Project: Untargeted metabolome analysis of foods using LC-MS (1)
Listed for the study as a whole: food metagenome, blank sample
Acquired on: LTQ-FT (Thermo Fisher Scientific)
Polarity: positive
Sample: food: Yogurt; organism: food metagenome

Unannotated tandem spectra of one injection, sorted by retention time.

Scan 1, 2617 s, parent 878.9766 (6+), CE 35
802.9940 : 24 | 1003.4868 : 100 | 1009.4473 : 19 | 1920.1949 : 11 | 1930.4425 : 14 | 1931.7350 : 10 | 1934.6740 : 12 | 1950.4149 : 10 | 1966.5392 : 9 | 1974.0787 : 11 | 1975.6183 : 11 | 1990.2932 : 19 | 1994.1129 : 14 | 1996.8431 : 15

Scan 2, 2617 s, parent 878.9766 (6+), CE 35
630.3408 : 6 | 803.1674 : 21 | 841.3054 : 4 | 865.5069 : 3 | 916.1477 : 6 | 979.5408 : 3 | 1003.7182 : 100 | 1004.8135 : 3 | 1005.9139 : 7 | 1009.5793 : 35 | 1028.4814 : 6 | 1053.0778 : 4 | 1102.2938 : 5 | 1926.1443 : 7

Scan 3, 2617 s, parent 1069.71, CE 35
495.3012 : 17 | 623.3644 : 19 | 684.2136 : 12 | 755.1553 : 32 | 755.8000 : 8 | 883.4658 : 100 | 961.3724 : 11 | 980.8284 : 9 | 1050.6277 : 16

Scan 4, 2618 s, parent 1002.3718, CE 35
648.3812 : 54 | 853.4700 : 57 | 889.8585 : 64 | 890.5887 : 52 | 928.2212 : 66 | 970.5543 : 100 | 971.1863 : 87 | 978.7067 : 96 | 993.9048 : 53

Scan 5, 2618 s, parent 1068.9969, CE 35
495.1614 : 21 | 623.3661 : 35 | 684.3610 : 25 | 727.4619 : 14 | 755.4988 : 57 | 883.5260 : 100 | 972.3383 : 10

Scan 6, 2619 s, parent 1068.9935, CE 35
623.2710 : 38 | 684.3337 : 19 | 755.3477 : 55 | 883.5327 : 100 | 1051.5647 : 14

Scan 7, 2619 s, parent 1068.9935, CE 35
623.3611 : 39 | 754.9487 : 12 | 755.5748 : 45 | 786.5337 : 11 | 871.6295 : 11 | 883.4777 : 100 | 891.9932 : 14 | 1000.6016 : 29

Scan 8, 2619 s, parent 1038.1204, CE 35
794.4521 : 100 | 967.2722 : 73

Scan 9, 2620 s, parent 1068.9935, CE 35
623.3052 : 32 | 755.5385 : 62 | 871.8403 : 64 | 883.4871 : 79 | 974.2308 : 100 | 974.8582 : 20 | 988.0480 : 66 | 1003.0696 : 19 | 1018.8159 : 24 | 1024.2264 : 30 | 1038.3186 : 22 | 1045.8215 : 25

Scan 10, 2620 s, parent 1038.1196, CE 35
957.0442 : 34 | 970.9219 : 100 | 975.6403 : 47 | 1010.0511 : 46 | 1021.9131 : 62 | 1025.0083 : 73

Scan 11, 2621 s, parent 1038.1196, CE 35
804.6500 : 100

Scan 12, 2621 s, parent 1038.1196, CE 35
985.6580 : 100

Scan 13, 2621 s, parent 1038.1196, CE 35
936.7202 : 30 | 971.5024 : 100 | 988.3662 : 34 | 996.1221 : 37 | 998.5460 : 53 | 1004.9058 : 34 | 1008.1335 : 30

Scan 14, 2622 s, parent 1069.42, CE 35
424.2744 : 9 | 521.3027 : 24 | 623.4384 : 54 | 755.2910 : 48 | 809.0364 : 10 | 883.3666 : 100

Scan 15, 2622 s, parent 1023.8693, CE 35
764.6163 : 61 | 888.0049 : 100

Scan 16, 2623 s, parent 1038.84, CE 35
805.0420 : 22 | 868.9764 : 14 | 888.0959 : 15 | 970.8386 : 100 | 971.6885 : 37 | 991.6675 : 18 | 995.9169 : 24 | 998.4495 : 37

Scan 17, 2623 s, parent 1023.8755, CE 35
732.3790 : 100 | 842.6667 : 79

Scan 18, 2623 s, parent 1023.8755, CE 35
964.8912 : 29 | 1006.6285 : 100 | 1007.8904 : 33

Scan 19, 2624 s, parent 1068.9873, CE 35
424.2506 : 10 | 521.0370 : 11 | 623.3294 : 15 | 755.2822 : 46 | 883.4241 : 100 | 1028.4631 : 9 | 1036.5310 : 8

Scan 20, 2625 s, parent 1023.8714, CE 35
868.5348 : 18 | 912.1105 : 19 | 934.8698 : 20 | 955.9227 : 18 | 963.0464 : 17 | 984.9091 : 46 | 992.8386 : 100 | 1005.4468 : 19

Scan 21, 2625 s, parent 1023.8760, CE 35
889.1250 : 31 | 904.0270 : 30 | 938.7253 : 43 | 966.0735 : 27 | 988.8713 : 40 | 992.1654 : 100 | 1007.8618 : 62

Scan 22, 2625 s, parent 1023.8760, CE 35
767.7258 : 62 | 990.5693 : 100 | 1005.4626 : 59 | 1006.6957 : 91

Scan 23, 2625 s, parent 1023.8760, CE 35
809.7061 : 11 | 819.7964 : 7 | 963.1659 : 13 | 989.1357 : 21 | 989.7609 : 6 | 991.2537 : 5 | 992.5208 : 100 | 993.4275 : 21 | 1004.1797 : 9

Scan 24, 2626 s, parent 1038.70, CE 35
907.3802 : 30 | 988.4741 : 39 | 1024.5061 : 100 | 1025.4086 : 27

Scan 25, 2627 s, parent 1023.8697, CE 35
934.5817 : 19 | 959.0129 : 14 | 963.0875 : 11 | 987.0493 : 15 | 991.1929 : 12 | 992.4076 : 100 | 1007.8571 : 17

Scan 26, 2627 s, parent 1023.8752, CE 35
665.4409 : 24 | 763.6102 : 32 | 867.9423 : 26 | 891.4023 : 24 | 989.0811 : 19 | 992.6025 : 31 | 1006.3346 : 100 | 1007.4021 : 57

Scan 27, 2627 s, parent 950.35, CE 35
712.8260 : 43 | 769.6163 : 35 | 810.7573 : 34 | 819.2614 : 54 | 821.1172 : 100 | 825.9601 : 75 | 853.2698 : 22 | 867.4195 : 74 | 901.7736 : 30 | 907.4733 : 69 | 912.3568 : 30 | 921.0134 : 56 | 934.7592 : 29 | 935.3851 : 58

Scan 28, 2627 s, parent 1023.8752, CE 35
818.8542 : 34 | 938.8646 : 42 | 957.9309 : 29 | 991.7158 : 45 | 1006.6267 : 100

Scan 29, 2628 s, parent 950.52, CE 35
481.1597 : 31 | 527.6066 : 37 | 758.6755 : 58 | 760.4579 : 46 | 853.4680 : 27 | 864.2189 : 26 | 874.1499 : 35 | 879.2256 : 78 | 884.7864 : 73 | 888.8752 : 33 | 896.4432 : 35 | 901.0536 : 66 | 914.0465 : 100 | 935.6108 : 62

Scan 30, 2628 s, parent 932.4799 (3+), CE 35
640.4673 : 18 | 742.6364 : 19 | 787.4700 : 5 | 827.0763 : 5 | 850.1051 : 8 | 856.1174 : 8 | 873.5718 : 7 | 883.0167 : 62 | 883.7308 : 6 | 889.0665 : 30 | 1005.3186 : 19 | 1078.8574 : 100 | 1162.9579 : 6 | 1240.0938 : 8

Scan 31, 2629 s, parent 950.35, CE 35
346.7992 : 12 | 767.7108 : 12 | 804.7141 : 23 | 811.5020 : 11 | 841.2993 : 10 | 844.8672 : 16 | 868.2214 : 51 | 892.5298 : 18 | 900.9897 : 100 | 905.5507 : 17 | 913.9589 : 87 | 932.7225 : 21 | 938.1595 : 44 | 938.7876 : 18

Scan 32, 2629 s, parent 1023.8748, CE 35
809.4613 : 13 | 882.7460 : 9 | 883.5374 : 9 | 891.8528 : 10 | 959.0139 : 13 | 963.2325 : 23 | 975.3872 : 11 | 992.4895 : 100 | 993.1985 : 20

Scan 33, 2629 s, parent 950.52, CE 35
653.3476 : 35 | 755.4343 : 15 | 786.5220 : 9 | 867.7862 : 23 | 901.0331 : 31 | 907.0363 : 17 | 908.8492 : 25 | 913.8476 : 100 | 919.5626 : 10 | 929.2477 : 13 | 930.6656 : 13 | 932.7360 : 14 | 935.6711 : 34 | 938.6850 : 16

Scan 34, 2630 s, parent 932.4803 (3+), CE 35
640.4880 : 23 | 641.4362 : 6 | 742.6736 : 26 | 827.0790 : 10 | 850.1740 : 14 | 856.1373 : 12 | 877.3156 : 6 | 883.1950 : 90 | 889.1899 : 53 | 1005.3256 : 22 | 1078.9083 : 100 | 1079.6368 : 24 | 1163.1017 : 7 | 1239.9463 : 6

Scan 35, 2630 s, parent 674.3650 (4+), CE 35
296.1536 : 4 | 314.2869 : 3 | 613.3432 : 7 | 661.3816 : 3 | 734.0686 : 3 | 789.0366 : 6 | 794.6507 : 100 | 817.5596 : 4 | 826.8912 : 11 | 952.7642 : 3 | 1941.9213 : 3 | 1961.7230 : 4 | 1980.6810 : 4 | 1994.1993 : 10

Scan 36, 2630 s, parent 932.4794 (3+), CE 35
640.4886 : 20 | 742.5859 : 17 | 826.9120 : 5 | 839.9260 : 11 | 850.0218 : 8 | 856.0468 : 14 | 877.2173 : 7 | 879.7062 : 6 | 883.0258 : 62 | 889.0409 : 37 | 1005.2573 : 18 | 1078.8241 : 100 | 1239.8311 : 6 | 1312.6903 : 6

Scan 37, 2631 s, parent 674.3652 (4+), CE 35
296.1946 : 4 | 314.1792 : 3 | 613.3759 : 8 | 661.5193 : 2 | 665.8335 : 3 | 734.1152 : 4 | 771.7997 : 2 | 789.2468 : 4 | 794.7515 : 100 | 827.0951 : 9 | 1961.8925 : 3 | 1977.7504 : 4

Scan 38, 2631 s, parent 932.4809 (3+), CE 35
640.4554 : 24 | 742.5657 : 22 | 787.4154 : 7 | 827.1827 : 7 | 840.2134 : 8 | 850.3091 : 8 | 856.1049 : 20 | 883.2012 : 100 | 889.1937 : 51 | 1005.3537 : 23 | 1078.6041 : 46 | 1079.2485 : 82 | 1312.6730 : 7 | 1948.5841 : 8

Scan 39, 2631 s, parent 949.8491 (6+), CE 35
914.1210 : 22 | 1004.0295 : 13 | 1009.5922 : 100 | 1924.9542 : 11 | 1930.5795 : 11 | 1948.3542 : 49 | 1961.9930 : 18 | 1977.6891 : 14 | 1979.4025 : 12 | 1982.9714 : 28 | 1986.2599 : 22 | 1991.1625 : 43 | 1996.4254 : 19 | 1998.6443 : 27

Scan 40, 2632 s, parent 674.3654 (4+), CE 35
296.1612 : 4 | 314.2120 : 4 | 613.3237 : 5 | 661.4356 : 4 | 665.7853 : 3 | 771.7965 : 2 | 789.0364 : 5 | 794.6719 : 100 | 817.3847 : 3 | 826.9721 : 9 | 952.7642 : 2 | 1992.4504 : 6 | 1994.9410 : 3

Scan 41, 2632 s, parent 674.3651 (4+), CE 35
296.1903 : 3 | 314.2498 : 3 | 613.4406 : 8 | 661.5615 : 3 | 665.8699 : 4 | 733.9946 : 3 | 789.0367 : 5 | 794.7571 : 100 | 817.5746 : 3 | 827.0235 : 12 | 952.7776 : 3 | 1971.6947 : 3 | 1983.7626 : 5 | 1993.8392 : 2

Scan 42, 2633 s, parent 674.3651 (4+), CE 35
296.2021 : 4 | 314.2484 : 4 | 613.2618 : 7 | 661.3597 : 3 | 718.8956 : 3 | 788.8813 : 5 | 794.5640 : 100 | 817.2078 : 3 | 826.8776 : 8 | 1863.7600 : 2 | 1922.3850 : 3 | 1934.0782 : 3 | 1948.6635 : 7 | 1968.4280 : 3

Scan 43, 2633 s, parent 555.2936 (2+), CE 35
245.1726 : 18 | 392.2530 : 2 | 481.8452 : 10 | 489.2602 : 18 | 522.3942 : 10 | 621.4624 : 32 | 622.5417 : 4 | 865.5739 : 100 | 866.5611 : 14

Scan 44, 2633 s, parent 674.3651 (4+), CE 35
296.2250 : 3 | 314.2872 : 3 | 613.4464 : 7 | 620.7565 : 4 | 661.6459 : 2 | 665.9172 : 5 | 789.2553 : 3 | 794.8376 : 100 | 795.9880 : 2 | 827.1490 : 9 | 952.7949 : 3 | 1881.6210 : 2 | 1995.0458 : 2 | 1997.8680 : 3

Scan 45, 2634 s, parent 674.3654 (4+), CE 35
296.1993 : 3 | 314.2372 : 3 | 613.3716 : 7 | 661.3444 : 3 | 733.8608 : 2 | 789.0069 : 5 | 794.6608 : 100 | 795.5175 : 3 | 827.0875 : 10 | 952.7678 : 3 | 1943.9193 : 3 | 1983.0426 : 3 | 1983.9417 : 5 | 1993.1249 : 2

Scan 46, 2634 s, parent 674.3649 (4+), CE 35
296.2134 : 4 | 314.2249 : 4 | 613.4728 : 8 | 644.8321 : 2 | 661.5176 : 4 | 665.9339 : 3 | 734.1673 : 4 | 771.6929 : 3 | 789.0113 : 4 | 794.7444 : 100 | 817.5689 : 2 | 827.0269 : 7 | 1979.8792 : 3 | 1998.0873 : 2

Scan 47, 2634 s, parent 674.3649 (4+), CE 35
296.2406 : 4 | 314.2288 : 4 | 613.2210 : 7 | 661.3626 : 3 | 724.5262 : 3 | 733.8343 : 3 | 788.9011 : 6 | 794.5473 : 100 | 817.3179 : 4 | 826.9073 : 9 | 952.7138 : 4 | 1950.7902 : 3 | 1962.3816 : 3 | 1989.9259 : 6

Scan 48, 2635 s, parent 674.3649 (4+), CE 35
296.1852 : 4 | 314.1627 : 3 | 613.5794 : 9 | 661.5118 : 3 | 665.8608 : 5 | 724.5206 : 2 | 733.9774 : 3 | 788.9594 : 2 | 794.8778 : 100 | 817.5574 : 3 | 827.2543 : 10 | 1990.3790 : 6

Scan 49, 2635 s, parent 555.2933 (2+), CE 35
245.2012 : 24 | 481.8328 : 9 | 489.2756 : 16 | 522.4656 : 9 | 621.4261 : 34 | 622.5242 : 3 | 865.5427 : 100 | 866.6617 : 11

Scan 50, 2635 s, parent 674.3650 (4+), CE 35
296.2402 : 3 | 314.2241 : 3 | 613.2715 : 9 | 661.3597 : 4 | 665.7189 : 3 | 733.7645 : 3 | 788.9428 : 4 | 794.5486 : 100 | 817.3183 : 4 | 827.0062 : 11 | 952.5231 : 3 | 1978.4117 : 2 | 1987.1893 : 5

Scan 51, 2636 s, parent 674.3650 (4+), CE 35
296.1847 : 4 | 314.1806 : 3 | 613.5166 : 6 | 661.5391 : 4 | 665.7933 : 4 | 719.1429 : 2 | 734.0420 : 2 | 771.9702 : 2 | 789.1801 : 3 | 794.8569 : 100 | 827.0881 : 8 | 952.8411 : 2

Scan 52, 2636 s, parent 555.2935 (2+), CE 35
245.0808 : 24 | 481.8325 : 6 | 489.2496 : 18 | 522.3780 : 8 | 621.5236 : 35 | 622.5212 : 3 | 865.5889 : 100 | 866.5978 : 14

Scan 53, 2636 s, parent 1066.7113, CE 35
809.5833 : 60 | 976.9258 : 83 | 979.8679 : 51 | 1049.5886 : 100

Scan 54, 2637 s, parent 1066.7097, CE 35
666.5821 : 40 | 971.7368 : 74 | 987.9177 : 77 | 993.2642 : 34 | 997.1854 : 38 | 1002.9589 : 38 | 1024.2036 : 64 | 1035.7231 : 100

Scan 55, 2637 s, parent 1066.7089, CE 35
708.4391 : 45 | 871.3572 : 51 | 955.3228 : 57 | 977.6257 : 53 | 988.1085 : 86 | 1021.5568 : 100

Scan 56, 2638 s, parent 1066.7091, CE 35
1858.2351 : 17 | 1930.1628 : 18 | 1938.8722 : 16 | 1943.2571 : 27 | 1944.7133 : 16 | 1949.9042 : 26 | 1954.5992 : 30 | 1960.9900 : 68 | 1964.0643 : 39 | 1979.9152 : 64 | 1986.1057 : 100 | 1987.6940 : 21 | 1988.8816 : 33 | 1990.5334 : 23

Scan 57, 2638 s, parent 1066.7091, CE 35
871.6840 : 73 | 892.1348 : 41 | 969.7942 : 26 | 970.9562 : 100 | 971.6289 : 52 | 988.2054 : 100 | 1003.2524 : 44 | 1021.5911 : 72 | 1024.2957 : 28 | 1032.8721 : 23 | 1033.5554 : 30

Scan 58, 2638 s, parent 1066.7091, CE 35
831.8224 : 16 | 871.7251 : 80 | 892.5780 : 14 | 970.8448 : 100 | 971.6083 : 20 | 988.2078 : 78 | 1003.1218 : 42 | 1009.7921 : 21 | 1021.8296 : 22 | 1036.0554 : 24

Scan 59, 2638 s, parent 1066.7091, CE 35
1860.9264 : 9 | 1893.7574 : 100 | 1924.1322 : 9 | 1929.7844 : 7 | 1953.2185 : 7 | 1963.4994 : 13 | 1967.4235 : 9 | 1968.6145 : 7 | 1979.3333 : 19 | 1981.7250 : 48 | 1984.3651 : 17 | 1988.1086 : 63 | 1989.9115 : 33 | 1995.7996 : 8

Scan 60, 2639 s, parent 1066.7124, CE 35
1920.7938 : 39 | 1925.2223 : 28 | 1928.1771 : 16 | 1959.3982 : 19 | 1967.9807 : 26 | 1972.6145 : 100 | 1976.7338 : 18 | 1982.7572 : 50 | 1984.0579 : 71 | 1989.1202 : 15 | 1990.2421 : 23 | 1991.2985 : 55 | 1992.2278 : 36 | 1995.8132 : 31
